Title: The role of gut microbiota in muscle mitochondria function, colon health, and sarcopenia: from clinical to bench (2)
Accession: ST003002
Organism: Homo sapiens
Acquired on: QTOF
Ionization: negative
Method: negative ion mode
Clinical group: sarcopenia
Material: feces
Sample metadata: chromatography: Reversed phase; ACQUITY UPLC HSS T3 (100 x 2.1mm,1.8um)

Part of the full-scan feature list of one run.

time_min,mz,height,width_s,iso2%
2.72,169.077,4.0e2,3,-
2.73,197.903,5.3e2,73,-
2.73,343.198,4.5e2,4,-
2.74,316.150,1.1e3,3,-
2.74,316.187,9.6e2,4,-
2.74,141.017,6.6e2,80,-
2.74,268.954,2.9e2,4,-
2.75,194.955,3.3e2,4,-
2.76,203.093,3.2e2,5,-
2.76,167.909,3.1e2,5,-
2.77,192.958,8.0e2,32,-
2.77,266.103,5.6e2,2,-
2.77,265.046,4.1e2,2,-
2.77,157.863,3.9e2,9,-
2.77,201.025,2.5e2,2,-
2.77,178.834,1.0e3,147,-
2.77,243.171,8.0e2,3,-
2.77,195.139,5.8e2,3,-
2.77,264.087,5.7e2,3,-
2.77,299.149,5.5e2,3,-
2.77,193.816,4.8e2,64,-
2.77,115.040,3.6e2,4,-
2.77,227.904,3.0e2,8,-
2.78,154.087,3.7e2,2,-
2.78,227.930,2.7e2,4,-
2.79,201.113,3.6e2,2,-
2.81,378.139,7.7e2,2,-
2.81,351.122,6.1e2,3,-
2.81,317.160,4.8e2,2,-
2.81,199.097,4.2e2,4,-
2.81,119.947,4.2e2,41,-
2.81,343.198,1.1e3,4,-
2.81,121.029,9.3e2,7,-
2.81,195.933,5.8e2,33,-
2.82,162.056,5.6e2,2,-
2.83,584.224,4.2e2,2,-
2.83,217.860,3.4e2,8,-
2.83,186.883,3.2e2,11,-
2.84,440.182,6.1e2,3,-
2.84,505.207,5.6e2,5,-
2.84,180.831,3.1e2,8,-
2.85,253.108,8.5e2,3,-
2.85,369.028,4.2e2,5,-
2.86,372.085,4.5e2,2,-
2.86,145.862,4.3e2,31,-
2.86,1036.993,2.7e2,4,-
2.86,154.087,4.0e2,2,-
2.86,254.948,3.5e2,6,-
2.87,423.223,5.7e2,5,-
2.87,113.062,3.7e2,3,-
2.88,151.040,6.1e2,3,-
2.89,166.866,3.6e2,6,-
2.89,252.088,3.1e2,2,-
2.90,296.078,5.0e2,4,-
2.90,194.956,2.9e2,4,-
2.93,289.071,7.5e2,3,-
2.93,224.826,7.0e2,205,-
2.94,393.893,3.9e2,14,-
2.95,242.049,1.2e3,5,-
2.95,147.033,1.1e3,3,-
2.95,222.040,7.2e2,2,-
2.95,134.062,6.1e2,3,-
2.95,132.046,5.2e2,2,-
2.95,304.014,5.1e2,2,-
2.95,291.023,4.9e2,2,-
2.95,325.994,4.8e2,2,-
2.95,242.023,4.7e2,2,-
2.95,178.051,4.5e2,2,-
2.96,188.035,1.2e3,2,-
2.96,269.042,6.0e2,2,-
2.96,144.045,5.9e2,2,-
2.96,370.881,5.9e2,2,-
2.96,306.988,3.9e2,2,-
2.96,264.005,3.2e2,3,-
2.96,428.149,1.1e3,4,-
2.96,181.014,6.0e2,11,-
2.96,1036.990,2.5e2,3,-
2.97,119.018,9.0e2,2,-
2.97,281.856,4.9e2,3,-
2.97,606.199,4.8e2,3,-
2.97,503.189,2.6e2,3,-
2.98,324.108,7.0e2,3,-
2.98,279.859,5.4e2,2,-
2.98,363.145,4.7e2,2,-
2.98,201.078,4.4e2,2,-
2.99,241.119,3.6e2,2,-
2.99,167.908,2.6e2,6,-
3.00,172.098,9.3e2,2,-
3.00,243.171,9.3e2,3,-
3.00,357.214,8.7e2,3,-
3.01,245.897,3.0e2,4,-
3.01,220.846,2.9e2,8,-
3.02,327.955,4.7e2,2,-
3.02,97.961,3.4e2,14,-
3.02,983.992,2.7e2,8,-
3.03,303.031,1.2e3,3,-
3.03,241.041,9.2e2,3,-
3.03,265.084,7.6e2,3,-
3.03,203.092,5.4e2,2,-
3.03,137.025,5.1e2,14,-
3.03,341.071,4.7e2,3,-
3.04,268.059,1.3e3,3,-
3.04,389.153,5.3e2,2,-
3.04,325.957,5.0e2,2,-
3.04,82.071,4.8e2,3,-
3.04,215.093,2.8e2,4,-
3.04,186.883,2.4e2,3,-
3.05,243.037,4.8e2,2,-
3.05,486.255,3.7e2,2,-
3.05,144.045,3.2e2,2,-
3.06,184.883,3.9e2,6,-
3.06,166.866,3.4e2,7,-
3.06,281.067,1.0e3,4,-
3.06,193.050,4.6e2,2,-
3.06,243.124,3.5e2,10,-
3.06,124.891,2.4e2,4,-
3.07,181.049,4.4e2,3,-
3.07,259.118,4.1e2,2,-
3.08,281.248,4.8e2,35,-
3.08,1036.991,2.6e2,3,-
3.09,97.066,6.2e2,2,-
3.09,209.046,5.6e2,3,-
3.09,335.925,4.6e2,5,-
3.10,161.082,1.3e3,3,-
3.10,265.987,7.0e2,3,-
3.10,309.029,5.2e2,4,-
3.10,189.858,4.3e2,48,-
3.10,284.984,4.2e2,4,-
3.11,270.989,1.3e3,4,-
3.11,341.067,9.1e2,3,-
3.11,109.030,8.1e2,3,-
3.11,338.900,6.2e2,5,-
3.11,278.909,4.9e2,2,-
3.11,358.014,3.9e2,2,-
3.11,439.001,3.5e2,2,-
3.11,409.986,2.9e2,2,-
3.11,196.025,1.3e3,4,-
3.11,428.148,1.3e3,3,-
3.11,401.054,8.7e2,3,-
3.11,399.038,8.3e2,4,-
3.11,123.045,8.0e2,3,-
3.11,122.036,7.6e2,3,-
3.11,108.022,7.3e2,3,-
3.11,493.080,7.1e2,2,-
3.11,377.010,6.8e2,2,-
3.11,404.028,6.4e2,3,-
3.11,210.996,6.3e2,4,-
3.11,276.912,6.0e2,3,-
3.11,303.182,5.5e2,2,-
3.11,257.082,5.2e2,2,-
3.11,287.960,4.5e2,3,-
3.11,91.019,3.8e2,2,-
3.11,376.152,3.8e2,4,-
3.12,309.886,8.1e2,3,-
3.12,293.915,7.6e2,5,-
3.12,158.847,7.1e2,7,-
3.12,175.098,6.2e2,4,-
3.12,273.077,5.3e2,2,-
3.12,395.207,5.2e2,2,-
3.12,173.021,4.8e2,2,-
3.12,167.035,4.5e2,3,-
3.12,445.992,4.3e2,2,-
3.13,340.898,3.5e2,3,-
3.13,198.808,2.5e2,4,-
3.14,233.043,8.5e2,5,-
3.14,371.892,5.6e2,5,-
3.14,295.912,5.1e2,4,-
3.15,503.191,8.5e2,4,-
3.15,111.082,4.7e2,2,-
3.15,373.888,4.5e2,4,-
3.15,337.922,3.9e2,4,-
3.16,267.087,6.9e2,3,-
3.16,119.947,4.0e2,10,-
3.16,91.056,1.1e3,5,-
3.16,411.106,6.1e2,2,-
3.16,375.130,5.3e2,2,-
3.16,438.125,4.7e2,2,-
3.17,163.040,5.7e2,4,-
3.17,267.936,5.6e2,2,-
3.17,255.087,5.2e2,2,-
3.18,443.064,5.6e2,4,-
3.18,198.907,4.1e2,6,-
3.19,250.109,4.6e2,2,-
3.19,408.177,4.2e2,2,-
3.19,487.239,3.5e2,3,-
3.20,718.299,1.2e3,3,-
3.20,220.061,7.4e2,6,-
3.20,245.896,3.8e2,3,-
3.20,217.851,3.8e2,5,-
3.20,393.892,2.6e2,7,-
3.21,596.304,5.0e2,2,-
3.22,236.056,3.9e2,2,-
3.22,291.989,3.7e2,29,-
3.23,241.108,1.4e3,4,-
3.23,215.093,4.9e2,10,-
3.23,983.989,2.8e2,11,-
3.24,367.173,8.5e2,3,-
3.24,281.042,3.3e2,2,-
3.25,231.069,1.3e3,3,-
3.25,405.119,9.2e2,3,-
